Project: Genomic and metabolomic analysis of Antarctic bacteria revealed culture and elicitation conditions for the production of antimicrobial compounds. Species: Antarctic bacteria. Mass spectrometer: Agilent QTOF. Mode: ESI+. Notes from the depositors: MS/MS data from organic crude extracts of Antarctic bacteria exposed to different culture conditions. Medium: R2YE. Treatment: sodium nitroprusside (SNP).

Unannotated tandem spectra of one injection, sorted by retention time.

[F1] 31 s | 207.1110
{"peaks": [[111.9849, 904], [116.9280, 762], [141.1002, 1226], [148.0945, 1232], [163.1171, 673], [163.9494, 834], [176.0930, 836], [179.0750, 671], [179.9594, 592], [180.9662, 565], [181.9680, 555], [191.1206, 3642], [192.1178, 1238], [207.1095, 9999]]}

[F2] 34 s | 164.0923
{"peaks": [[94.0295, 4137], [96.9981, 4411], [97.0666, 5976], [120.0313, 8540], [120.0669, 4530], [121.0393, 7158], [121.0662, 6328], [123.0580, 5387], [123.0803, 5748], [125.0582, 4707], [147.0799, 9999], [149.0131, 4045], [149.0576, 7093], [151.0709, 5262]]}

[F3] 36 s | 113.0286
{"peaks": [[51.9407, 866], [53.0376, 6996], [55.9316, 1363], [59.9316, 1025], [63.0029, 572], [68.0497, 1099], [69.0545, 1964], [69.9701, 553], [70.9954, 9999], [72.9370, 3955], [80.0491, 2141], [85.0053, 1099], [89.0330, 2489], [94.9923, 2263]]}

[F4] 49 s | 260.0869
{"peaks": [[56.0295, 862], [80.0260, 1445], [105.0485, 853], [131.0502, 793], [146.0325, 989], [157.0498, 1023], [172.0715, 987], [174.0680, 793], [185.0430, 896], [198.0806, 873], [224.0885, 1005], [226.0691, 9999], [227.0747, 3964], [228.0793, 1268]]}

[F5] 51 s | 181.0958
{"peaks": [[69.0326, 5511], [94.0037, 3734], [94.0407, 7246], [121.0513, 3670], [126.0626, 3519], [128.0441, 3445], [138.0514, 5232], [139.0666, 9999], [139.9953, 3791], [141.0733, 4310], [142.0544, 4374], [156.0776, 4919], [163.0596, 7099], [165.0759, 7393]]}

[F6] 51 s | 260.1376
{"peaks": [[72.0218, 540], [132.0260, 632], [174.0594, 725], [184.0668, 517], [200.0852, 509], [202.0602, 500], [215.0868, 622], [226.0733, 1058], [227.0760, 5361], [228.0805, 912], [230.0967, 1028], [242.1001, 9999], [243.0995, 614], [243.1154, 512]]}

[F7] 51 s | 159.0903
{"peaks": [[70.9902, 6319], [92.0223, 5363], [100.9971, 9999], [104.0238, 5953], [105.0069, 9941], [116.0286, 9506], [116.9745, 8391], [118.0261, 8378], [119.0434, 3933], [131.0300, 4095], [132.0535, 9837], [135.0379, 5752], [143.0392, 8605], [146.0347, 7956]]}

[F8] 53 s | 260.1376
{"peaks": [[72.0206, 1302], [80.0252, 490], [81.0493, 516], [91.0309, 694], [145.0581, 675], [173.0548, 604], [198.0731, 671], [199.0565, 535], [199.0735, 451], [212.0525, 854], [224.0910, 591], [226.0695, 9999], [227.0757, 4023], [228.0793, 1495]]}

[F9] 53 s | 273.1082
{"peaks": [[131.0336, 8459], [143.0404, 8699], [148.0508, 8514], [178.0923, 7269], [191.9292, 5821], [213.9632, 5467], [215.0335, 4497], [217.0328, 7798], [229.0915, 5209], [230.0974, 9552], [232.0720, 9999], [238.0817, 4714], [246.0541, 5426], [258.0386, 5808]]}

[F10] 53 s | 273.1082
{"peaks": [[84.9361, 1688], [110.0091, 2324], [121.0379, 2893], [122.0310, 2098], [152.0695, 1718], [163.0156, 2621], [180.0153, 1989], [202.0414, 2474], [216.0471, 9999], [230.0736, 1942], [232.0759, 2063], [245.0945, 1794], [255.0808, 1732], [256.1139, 2776]]}

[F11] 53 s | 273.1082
{"peaks": [[56.0313, 6767], [91.0303, 3896], [110.0311, 4467], [115.0258, 4587], [122.0391, 3718], [146.0373, 4267], [155.0659, 4294], [160.0208, 5170], [162.0193, 3823], [201.0415, 4819], [202.0430, 9999], [214.0896, 4953], [216.0517, 6728], [228.0924, 5307]]}

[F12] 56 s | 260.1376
{"peaks": [[70.0444, 4506], [107.0247, 1682], [136.0499, 6952], [137.0509, 2688], [146.0515, 2353], [155.0553, 2058], [160.0464, 3264], [187.0359, 1719], [226.0710, 2074], [227.0763, 2739], [228.0808, 1908], [230.0984, 1721], [242.0999, 9999], [243.1014, 2037]]}

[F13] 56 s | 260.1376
{"peaks": [[70.0430, 6972], [87.9002, 2314], [91.0305, 2514], [98.0338, 1925], [107.0252, 5595], [109.0290, 2239], [119.0240, 2612], [133.0373, 1793], [136.0503, 1953], [176.0324, 1365], [181.0476, 2512], [198.0704, 1883], [226.0716, 9999], [227.0731, 5517]]}

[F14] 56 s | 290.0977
{"peaks": [[57.0120, 9013], [61.0051, 6825], [67.0300, 9999], [79.0307, 5805], [109.0748, 7338], [115.0294, 8754], [131.0420, 5717], [160.0316, 7968], [173.0327, 7070], [178.0305, 9076], [190.0791, 6796], [198.0572, 8056], [199.0667, 6508], [260.1209, 8383]]}

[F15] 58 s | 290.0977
{"peaks": [[81.0147, 1654], [164.0346, 1686], [179.0128, 2204], [190.0534, 9999], [191.0563, 6279], [200.0479, 2229], [203.0593, 2029], [218.0527, 2790], [219.0918, 2081], [220.0642, 2195], [228.0767, 1678], [235.0862, 2247], [247.0900, 1643], [260.1239, 4401]]}

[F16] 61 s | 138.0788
{"peaks": [[66.0152, 3601], [70.0439, 2271], [79.0370, 3045], [82.0371, 2219], [95.0412, 3688], [96.0571, 2945], [98.0735, 3406], [108.0485, 9999], [111.0702, 2790], [112.0936, 2155], [114.0324, 3438], [123.0417, 4733], [124.0528, 2028], [125.0363, 2117]]}

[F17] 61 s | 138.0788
{"peaks": [[52.9818, 4682], [56.0313, 1836], [66.0251, 1266], [67.0373, 1621], [70.0480, 2023], [95.0404, 1993], [96.0591, 5380], [97.0184, 1555], [107.0407, 5922], [108.0476, 9203], [109.0549, 9999], [110.0587, 1631], [110.0747, 2822], [123.0322, 2776]]}

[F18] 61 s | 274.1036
{"peaks": [[160.9874, 1012], [174.0669, 9999], [175.0721, 1873], [192.0740, 620], [201.0722, 651], [214.0537, 1313], [240.0828, 1404], [241.0949, 822], [244.1192, 818], [256.0682, 713], [256.1195, 1705], [257.0693, 916], [258.0479, 684], [258.0886, 637]]}

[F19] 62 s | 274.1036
{"peaks": [[97.0531, 1847], [122.0906, 1914], [145.0358, 921], [164.1302, 1312], [173.1039, 838], [174.1124, 9999], [175.1136, 4694], [188.1166, 1498], [198.0934, 1370], [201.1247, 1018], [203.1023, 907], [214.0829, 855], [214.1033, 1295], [220.1720, 1036]]}

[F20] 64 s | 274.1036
{"peaks": [[86.0824, 716], [94.9976, 1367], [106.0554, 859], [107.0326, 803], [136.0607, 639], [150.0772, 685], [164.0549, 758], [173.0688, 681], [174.0747, 9999], [192.0870, 797], [192.1230, 792], [201.0572, 643], [204.1213, 760], [258.0583, 865]]}

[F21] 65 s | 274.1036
{"peaks": [[69.0182, 2877], [97.9778, 8688], [107.0352, 3107], [108.0440, 2822], [136.0600, 9999], [169.0897, 2107], [171.0949, 3881], [174.0686, 3953], [214.0648, 2927], [228.0896, 2301], [230.0977, 2107], [249.1320, 1910], [258.0925, 2174], [259.0221, 2361]]}

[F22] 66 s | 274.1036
{"peaks": [[58.9475, 6972], [78.0194, 2863], [80.0475, 2690], [91.0425, 4265], [93.0304, 3278], [107.0346, 9999], [119.0351, 4541], [122.0644, 2888], [133.0652, 3144], [136.0631, 3840], [147.0687, 5786], [162.0781, 2558], [195.0830, 6049], [215.0737, 5854]]}

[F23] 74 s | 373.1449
{"peaks": [[139.0979, 462], [172.1369, 219], [183.0574, 189], [200.0792, 986], [210.0573, 300], [234.0806, 354], [257.1055, 1861], [269.1004, 302], [274.1050, 1384], [294.0101, 211], [317.1377, 403], [355.1026, 235], [358.1286, 291], [373.1476, 9999]]}

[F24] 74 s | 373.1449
{"peaks": [[183.0595, 4135], [213.0723, 4875], [214.0905, 1495], [242.0725, 1252], [244.0927, 1894], [250.1552, 2566], [256.0913, 1992], [257.1035, 2629], [258.1002, 1589], [269.0897, 1662], [274.1017, 2922], [329.1750, 1290], [360.1221, 1643], [373.1414, 9999]]}

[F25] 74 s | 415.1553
{"peaks": [[69.0322, 3388], [129.0151, 4025], [136.1094, 3552], [172.0861, 3466], [180.0663, 4460], [188.0639, 4062], [200.0661, 4314], [212.0855, 3764], [213.0721, 9999], [225.0767, 4218], [243.0832, 3762], [251.0803, 4545], [265.1300, 3625], [302.1445, 4179]]}

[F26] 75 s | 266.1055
{"peaks": [[182.0528, 3117], [183.0454, 160], [184.0437, 237], [206.0858, 148], [223.0939, 251], [248.0943, 540], [250.0866, 150], [266.1086, 9999]]}

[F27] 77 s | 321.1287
{"peaks": [[113.0794, 177], [137.0654, 249], [149.0188, 542], [152.0172, 186], [183.0771, 166], [191.0261, 214], [191.1264, 149], [233.0886, 201], [235.0542, 794], [246.1138, 156], [285.1615, 377], [293.1216, 607], [305.1564, 195], [321.1306, 9999]]}

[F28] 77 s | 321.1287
{"peaks": [[85.0380, 1324], [109.0619, 1311], [128.0415, 1092], [137.0658, 970], [140.1106, 1214], [149.0190, 7275], [184.0957, 2282], [195.0906, 1166], [208.0967, 900], [235.0550, 1827], [251.0922, 945], [273.0977, 1472], [304.2184, 1866], [321.1322, 9999]]}

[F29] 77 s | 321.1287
{"peaks": [[81.0422, 4331], [113.0731, 4008], [121.0777, 5483], [131.0495, 5419], [146.0704, 4243], [147.0963, 9999], [162.0569, 4204], [163.0913, 5302], [176.0439, 5497], [184.0759, 8031], [195.1147, 4287], [242.0797, 4460], [250.1185, 8481], [262.1769, 4345]]}

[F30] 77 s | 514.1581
{"peaks": [[98.0604, 205], [140.0747, 242], [200.0629, 154], [213.0625, 234], [244.1550, 212], [267.1339, 426], [268.1384, 132], [276.1136, 139], [290.1108, 201], [384.0986, 216], [412.1029, 128], [427.0653, 148], [453.2178, 132], [514.1637, 9999]]}

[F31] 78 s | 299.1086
{"peaks": [[67.0289, 2303], [91.0208, 899], [121.0295, 901], [134.0298, 1415], [172.0239, 806], [178.0456, 1748], [195.0287, 4991], [196.0284, 1898], [197.0277, 1246], [212.0557, 1026], [213.0341, 9999], [214.0954, 782], [216.0204, 1133], [226.9633, 1500]]}

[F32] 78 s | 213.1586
{"peaks": [[52.9771, 1124], [56.0252, 852], [72.0185, 1554], [72.0529, 9999], [82.0340, 1160], [84.0502, 1950], [86.0660, 7807], [100.0440, 3579], [114.0580, 1296], [133.0130, 972], [140.1076, 1941], [168.1021, 1400], [172.0806, 901], [198.0154, 1143]]}

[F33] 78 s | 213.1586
{"peaks": [[50.9970, 5331], [55.0284, 9999], [56.0245, 2353], [65.0090, 2353], [72.0150, 2278], [72.0528, 4194], [77.0079, 4995], [79.0286, 1909], [82.0106, 1747], [85.0067, 2074], [86.0633, 6039], [107.0261, 3952], [115.0191, 3247], [199.0843, 2180]]}

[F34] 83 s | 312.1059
{"peaks": [[96.9958, 8197], [115.0083, 7787], [127.0085, 6456], [132.0130, 6531], [143.0342, 9288], [152.0757, 3260], [175.0221, 4994], [190.0479, 9999], [198.0155, 5495], [206.1199, 3593], [234.0365, 5117], [254.0501, 3513], [276.0488, 3285], [295.0620, 4019]]}

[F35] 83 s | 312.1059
{"peaks": [[84.9966, 5815], [97.0008, 7553], [123.0034, 4624], [123.0811, 4755], [134.0278, 6005], [141.0259, 7206], [150.0232, 4538], [162.0512, 5268], [172.0366, 4453], [185.0476, 4555], [198.0192, 6586], [216.0274, 9999], [234.0344, 5419], [250.0753, 4714]]}

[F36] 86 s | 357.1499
{"peaks": [[117.0549, 360], [130.0636, 203], [167.0685, 1011], [167.1970, 176], [178.0822, 789], [213.0710, 4025], [252.8488, 181], [253.1016, 3557], [254.0979, 351], [299.1005, 818], [300.1063, 339], [357.1494, 9999]]}

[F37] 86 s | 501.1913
{"peaks": [[195.0609, 5590], [213.0733, 7221], [216.1418, 1617], [225.0717, 8647], [237.0770, 2096], [251.0893, 1722], [252.0888, 1604], [299.1086, 5048], [301.1120, 1639], [302.1212, 1471], [311.1089, 9999], [312.1134, 3293], [397.1432, 2573], [501.1982, 1527]]}

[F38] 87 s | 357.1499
{"peaks": [[177.0609, 1664], [192.0579, 2054], [213.0738, 4797], [218.0692, 1423], [253.1058, 5693], [254.1011, 1576], [255.0900, 4023], [256.1393, 1384], [258.1046, 1722], [269.1620, 2264], [272.1505, 1970], [273.0973, 3613], [276.0252, 1710], [357.1518, 9999]]}

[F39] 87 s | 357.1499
{"peaks": [[59.0481, 4106], [106.0665, 9999], [111.0243, 3508], [119.0589, 4636], [149.0838, 9940], [152.9973, 6259], [177.1164, 3886], [182.9901, 6049], [191.0109, 7197], [192.0932, 4011], [193.1049, 5307], [214.0847, 5795], [316.1502, 6410], [329.0801, 7006]]}

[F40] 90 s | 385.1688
{"peaks": [[127.0150, 452], [195.0380, 5231], [196.0402, 518], [213.0497, 9999], [214.0517, 761], [281.0771, 7418], [282.0768, 1114], [299.0880, 8495], [300.0888, 1932]]}

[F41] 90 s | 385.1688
{"peaks": [[71.0645, 5580], [76.9864, 3679], [109.9905, 3845], [128.9884, 3557], [131.0055, 6127], [138.9919, 2837], [153.0185, 3896], [159.0666, 5659], [178.9600, 2741], [182.0302, 3476], [195.0406, 8803], [213.0430, 9999], [281.1446, 4184], [282.0791, 3911]]}

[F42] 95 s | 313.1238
{"peaks": [[126.0938, 519], [155.0824, 459], [168.9664, 1006], [172.0734, 1079], [202.1171, 627], [209.0757, 9999], [211.0802, 585], [213.0721, 1034], [214.0736, 463], [215.0714, 653], [238.0967, 424], [253.1066, 449], [269.0933, 619], [313.1250, 7743]]}

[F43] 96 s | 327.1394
{"peaks": [[69.0316, 9999], [80.9981, 5424], [82.9768, 5698], [128.0597, 4668], [144.0400, 3623], [158.0514, 3371], [161.1046, 3215], [175.1161, 5405], [200.1043, 3444], [224.0464, 3423], [239.0872, 3955], [240.0992, 4328], [243.1221, 4494], [284.1241, 4917]]}

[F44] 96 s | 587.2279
{"peaks": [[159.1354, 674], [267.1011, 206], [385.1206, 406], [397.1480, 95], [432.0912, 112], [434.1570, 219], [462.2260, 202], [488.4435, 153], [587.2344, 9999]]}

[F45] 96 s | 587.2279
{"peaks": [[115.0744, 2844], [160.0344, 3171], [195.0611, 7973], [213.0685, 3423], [225.0700, 9970], [281.0957, 6806], [299.1140, 9999], [300.1076, 4499], [311.1104, 6738], [338.1238, 4296], [352.1201, 3701], [397.1454, 9242], [398.1380, 3144], [483.1790, 3557]]}

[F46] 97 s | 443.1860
{"peaks": [[99.0284, 849], [127.0379, 1355], [167.0643, 2121], [168.0694, 739], [195.0614, 5502], [196.0619, 737], [213.0708, 6596], [253.1040, 9999], [254.1043, 1255], [281.0975, 746], [299.1080, 1548], [339.1393, 4182], [340.1425, 986], [361.1522, 649]]}

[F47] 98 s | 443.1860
{"peaks": [[81.0263, 139], [140.0548, 252], [184.0302, 272], [195.0522, 423], [213.0623, 2320], [253.0935, 2678], [254.0940, 164], [281.0956, 127], [294.1406, 184], [299.1001, 893], [339.1335, 1694], [340.1366, 499], [341.1313, 346], [443.1830, 9999]]}

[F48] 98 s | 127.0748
{"peaks": [[69.0249, 9999], [71.0318, 638], [84.0355, 619], [101.0348, 1263], [102.0213, 541], [109.0583, 424]]}

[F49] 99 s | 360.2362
{"peaks": [[86.0521, 983], [87.0377, 1202], [126.0489, 6415], [138.0420, 1511], [144.0559, 9999], [145.0426, 1002], [153.1183, 922], [242.1240, 2137], [277.1381, 1361], [278.1676, 1019], [324.1990, 1589], [342.1342, 1063], [342.2154, 5405], [343.2314, 843]]}

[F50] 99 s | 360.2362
{"peaks": [[55.0475, 5825], [69.0271, 3947], [69.0620, 5834], [71.0427, 4392], [71.0765, 3352], [72.0379, 3491], [83.0751, 3095], [84.0379, 9999], [98.0499, 5844], [99.0378, 3654], [101.0121, 3083], [102.0356, 4126], [144.0570, 7094], [156.0685, 3098]]}

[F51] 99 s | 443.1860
{"peaks": [[167.0630, 360], [198.1018, 483], [252.1136, 530], [254.0943, 376], [260.0726, 757], [275.1234, 489], [298.0604, 1041], [310.1278, 409], [330.1154, 435], [332.1398, 727], [353.0546, 424], [425.3059, 313], [426.1604, 604], [443.1829, 9999]]}

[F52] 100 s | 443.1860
{"peaks": [[136.0510, 1446], [150.0453, 1236], [167.0544, 861], [191.0258, 943], [213.0646, 1703], [245.0025, 1693], [253.0890, 1555], [260.0497, 1610], [299.0978, 1151], [319.0801, 940], [325.1122, 1027], [339.1277, 913], [340.1521, 873], [443.1804, 9999]]}

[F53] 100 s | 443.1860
{"peaks": [[69.0275, 3784], [73.0185, 6948], [109.0259, 4475], [109.0950, 2593], [111.0713, 4238], [156.1295, 6674], [158.9622, 3803], [166.9660, 5405], [167.0599, 5488], [195.0522, 9999], [204.0930, 3115], [254.0910, 3957], [262.0708, 4855], [310.1339, 5864]]}

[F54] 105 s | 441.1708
{"peaks": [[115.0789, 368], [127.0376, 500], [195.0618, 912], [213.0817, 230], [226.0599, 194], [243.0786, 192], [251.0871, 3056], [252.0888, 356], [260.1270, 292], [287.0096, 692], [299.1117, 1192], [299.1334, 892], [337.1218, 2656], [441.1731, 9999]]}

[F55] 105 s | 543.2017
{"peaks": [[132.0963, 246], [167.0753, 281], [253.1048, 220], [281.1046, 426], [299.1082, 389], [315.0694, 211], [316.0954, 245], [353.1040, 195], [353.1302, 190], [367.1216, 207], [428.2400, 392], [509.3850, 146], [511.2233, 149], [543.2045, 9999]]}

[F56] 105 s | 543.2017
{"peaks": [[69.0323, 2568], [130.0594, 3022], [139.0369, 2275], [151.0400, 2368], [154.0788, 2588], [181.0427, 2563], [195.0651, 4628], [213.0738, 5122], [248.9090, 3008], [267.0833, 9999], [281.1061, 4492], [299.1129, 2486], [353.1154, 7929], [385.1409, 3130]]}

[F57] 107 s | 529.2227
{"peaks": [[101.0605, 968], [140.0671, 1442], [167.0664, 1787], [195.0604, 9999], [213.0690, 9047], [253.1003, 8954], [254.1011, 1943], [281.1019, 2409], [299.1035, 8485], [339.1392, 7177], [341.1405, 1229], [385.1471, 1221], [425.1740, 5449], [426.1698, 1004]]}

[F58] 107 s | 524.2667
{"peaks": [[69.0322, 4357], [70.0341, 793], [87.0412, 1511], [127.0741, 9999], [128.0764, 912], [129.0793, 403], [145.0831, 583], [155.0706, 1957], [173.0777, 620], [241.1117, 604]]}

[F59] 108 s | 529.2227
{"peaks": [[191.1313, 487], [213.0661, 180], [310.1393, 365], [339.1411, 211], [368.0480, 282], [379.1489, 325], [397.2210, 341], [425.1781, 408], [501.1628, 190], [514.2047, 182], [529.2206, 9999]]}

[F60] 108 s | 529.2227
{"peaks": [[104.9866, 2632], [122.0587, 9999], [191.0061, 3464], [195.0565, 3603], [200.9742, 2876], [213.0719, 2605], [214.0573, 3195], [214.0977, 3415], [254.1051, 3825], [281.0937, 7460], [299.1010, 4426], [339.1524, 3518], [340.1335, 2573], [385.1545, 2544]]}

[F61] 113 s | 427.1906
{"peaks": [[55.0532, 1564], [69.0327, 9999], [71.0708, 4316], [109.0280, 1600], [120.0913, 2768], [123.0763, 1670], [124.0713, 1445], [158.0618, 2763], [166.0839, 2007], [202.0907, 2003], [233.0871, 2103], [266.0798, 1988], [274.1212, 2763], [331.0592, 1500]]}

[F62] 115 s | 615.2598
{"peaks": [[281.0905, 145], [299.1046, 362], [339.1255, 88], [340.4170, 157], [385.1469, 237], [422.1043, 82], [426.1726, 451], [490.9338, 52], [512.1938, 154], [572.1530, 232], [597.2509, 80], [611.5222, 102], [615.2636, 9999]]}

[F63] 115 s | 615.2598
{"peaks": [[195.0599, 281], [253.0986, 420], [299.1146, 228], [303.1030, 260], [307.0139, 139], [339.1363, 514], [358.1151, 168], [385.1451, 227], [386.1491, 185], [414.7947, 138], [425.1812, 324], [511.2029, 221], [539.2715, 236], [615.2621, 9999]]}

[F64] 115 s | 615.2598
{"peaks": [[69.0321, 2986], [195.0575, 9569], [196.0704, 2376], [213.0697, 7236], [253.1053, 5966], [281.0997, 7558], [299.1067, 3432], [339.1400, 9999], [341.1455, 2339], [385.1417, 4768], [425.1770, 4836], [471.1721, 3029], [511.2015, 5654], [615.2542, 7524]]}

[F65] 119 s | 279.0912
{"peaks": [[57.0621, 2642], [69.0279, 3384], [127.0997, 8241], [137.1214, 5470], [142.0732, 3049], [151.0638, 3698], [201.0405, 9999], [209.1414, 5692], [225.1006, 5676], [236.0648, 3549], [239.0934, 3479], [244.1571, 3682], [246.1119, 3384], [263.1634, 9588]]}

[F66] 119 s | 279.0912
{"peaks": [[57.0642, 2131], [71.0786, 1849], [93.0605, 1730], [121.0378, 1574], [137.0848, 2325], [147.1163, 3145], [161.0888, 2775], [179.0941, 2479], [201.0386, 9999], [222.0824, 1681], [245.1348, 1657], [251.1489, 3341], [252.1493, 2165], [266.0066, 1616]]}

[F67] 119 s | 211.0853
{"peaks": [[55.0119, 3200], [67.0482, 9999], [109.0548, 3412], [110.0938, 4948], [129.0177, 7049], [137.0848, 4932], [139.0471, 7682], [157.0929, 3197], [158.8232, 8476], [165.0892, 4115], [167.1502, 4218], [193.0635, 7391], [193.0914, 3152], [197.0806, 7991]]}

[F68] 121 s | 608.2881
{"peaks": [[69.0322, 7221], [87.0427, 1629], [155.0694, 9999], [156.0755, 792], [161.0788, 889], [173.0790, 2497], [229.1058, 559], [241.1034, 995], [242.1067, 637], [259.1162, 2424], [277.1262, 560], [345.1491, 1744], [346.1566, 779], [401.1750, 731]]}

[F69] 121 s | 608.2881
{"peaks": [[69.0330, 9999], [87.0435, 1284], [155.0706, 1095]]}

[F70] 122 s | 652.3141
{"peaks": [[155.0673, 9999], [173.0745, 1992], [192.0924, 2610], [332.1343, 1103], [345.1462, 1608], [363.1669, 1477], [432.1789, 2394], [445.1978, 1388], [536.2365, 1709], [551.2577, 2773], [617.2830, 4318], [635.2938, 6327], [636.3002, 4716], [652.3074, 8764]]}

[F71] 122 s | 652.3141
{"peaks": [[69.0313, 9999], [70.0357, 623], [76.9244, 569], [83.0481, 2780], [87.0393, 3230], [143.0646, 475], [155.0670, 2035], [209.0960, 743], [249.1421, 423], [285.2314, 719], [296.0787, 688], [552.3024, 565]]}

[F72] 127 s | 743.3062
{"peaks": [[195.0659, 79], [198.0523, 65], [282.0955, 91], [295.1067, 64], [367.1433, 76], [467.2062, 56], [471.1737, 71], [526.4018, 75], [553.2079, 87], [639.2379, 60], [697.8582, 92], [738.8219, 60], [739.9595, 55], [743.3120, 9999]]}

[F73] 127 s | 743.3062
{"peaks": [[127.0721, 99], [246.0702, 69], [295.1009, 104], [367.1478, 107], [385.1411, 99], [453.1656, 226], [467.1848, 318], [471.1762, 93], [485.1985, 263], [496.2957, 90], [571.2404, 113], [639.2475, 85], [657.2626, 193], [743.3120, 9999]]}

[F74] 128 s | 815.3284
{"peaks": [[281.0938, 54], [815.3348, 9999]]}

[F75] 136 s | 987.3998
{"peaks": [[195.0599, 67], [987.4072, 9999]]}

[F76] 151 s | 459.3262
{"peaks": [[57.0680, 1296], [83.0846, 508], [255.1153, 920], [298.1830, 694], [459.3217, 9999]]}

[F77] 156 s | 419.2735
{"peaks": [[57.0605, 320], [85.0939, 220], [87.0355, 1022], [89.0496, 368], [99.1066, 235], [117.0817, 206], [132.0604, 342], [133.0729, 365], [171.0533, 152], [177.1001, 455], [293.1239, 303], [356.1424, 250], [386.2701, 121], [419.2677, 9999]]}

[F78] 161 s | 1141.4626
{"peaks": [[547.4387, 90], [711.2816, 191], [1133.7952, 164], [1136.2522, 70], [1141.4678, 9999]]}

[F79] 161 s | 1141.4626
{"peaks": [[173.0775, 623], [393.9306, 297], [539.2148, 309], [663.4156, 263], [974.6396, 176], [1061.9006, 762], [1135.1454, 88], [1135.4131, 92], [1135.9281, 133], [1141.4709, 9999]]}

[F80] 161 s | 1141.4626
{"peaks": [[155.0715, 434], [453.1739, 475], [539.2108, 759], [625.2419, 770], [633.4323, 256], [711.2869, 262], [805.5323, 1274], [883.3605, 501], [914.4589, 269], [1055.4424, 296], [1056.4310, 235], [1135.2965, 244], [1137.5112, 381], [1141.4727, 9999]]}

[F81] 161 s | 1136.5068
{"peaks": [[327.1461, 1177], [1136.5084, 9999]]}

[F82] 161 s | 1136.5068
{"peaks": [[69.0342, 6440], [155.0666, 668], [156.0737, 1225], [417.2503, 767], [517.2227, 407], [585.2543, 829], [604.2500, 1803], [1136.5023, 9999]]}

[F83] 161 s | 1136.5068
{"peaks": [[69.0345, 6376], [70.0376, 1128], [155.0671, 9999], [157.0746, 1327], [211.0974, 909], [229.1034, 1935], [241.1033, 1517], [241.1155, 1677], [312.3145, 915], [327.1422, 893], [327.1586, 856], [345.1547, 1367], [460.9003, 1637], [1062.4974, 846]]}

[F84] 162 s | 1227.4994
{"peaks": [[539.2045, 239], [711.2816, 54], [1141.4209, 88], [1221.0922, 77], [1224.0430, 59], [1227.5085, 9999]]}

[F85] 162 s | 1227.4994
{"peaks": [[289.0956, 58], [453.1723, 109], [776.3449, 75], [1055.4196, 164], [1220.2714, 112], [1227.5048, 9999]]}

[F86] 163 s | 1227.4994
{"peaks": [[155.0641, 456], [281.0955, 366], [367.1346, 176], [453.1663, 283], [539.2010, 294], [540.2552, 240], [625.2304, 211], [711.2917, 218], [782.0306, 343], [884.3484, 253], [970.3784, 192], [975.3942, 177], [1159.6823, 187], [1227.5049, 9999]]}

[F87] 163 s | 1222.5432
{"peaks": [[69.0341, 799], [155.0757, 313], [241.1048, 804], [327.1432, 250], [413.1783, 397], [499.2089, 217], [517.2281, 619], [587.2806, 105], [775.3265, 274], [1067.3942, 80], [1103.9192, 110], [1205.5077, 138], [1219.3295, 71], [1222.5438, 9999]]}

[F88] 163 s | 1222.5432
{"peaks": [[69.0327, 1499], [155.0703, 2325], [241.0991, 1179], [327.1397, 2179], [328.1471, 526], [346.1598, 607], [413.1815, 1113], [513.2670, 548], [604.2670, 524], [758.3095, 622], [1036.1600, 711], [1157.4664, 505], [1157.5520, 606], [1222.5499, 9999]]}

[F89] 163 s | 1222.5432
{"peaks": [[69.0335, 4087], [155.0698, 9999], [156.0693, 1209], [157.0712, 429], [241.1052, 4184], [259.1096, 825], [261.1277, 533], [327.1378, 1489], [328.1431, 751], [345.1501, 1411], [413.1825, 953], [431.1850, 429], [499.2070, 447], [1155.4711, 412]]}

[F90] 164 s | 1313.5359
{"peaks": [[195.0646, 189], [281.1100, 386], [367.1312, 490], [453.1761, 160], [539.2028, 323], [625.2474, 71], [711.2767, 301], [797.3239, 393], [798.3070, 99], [883.3698, 268], [966.7131, 71], [969.3704, 90], [1225.2058, 70], [1313.5416, 9999]]}

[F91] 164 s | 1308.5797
{"peaks": [[69.0324, 1368], [155.0671, 1131], [241.1127, 361], [345.1443, 617], [413.1916, 483], [431.1938, 311], [501.2211, 305], [603.2526, 172], [604.2638, 198], [671.2716, 239], [689.2872, 191], [770.1141, 189], [1302.0597, 167], [1308.5844, 9999]]}
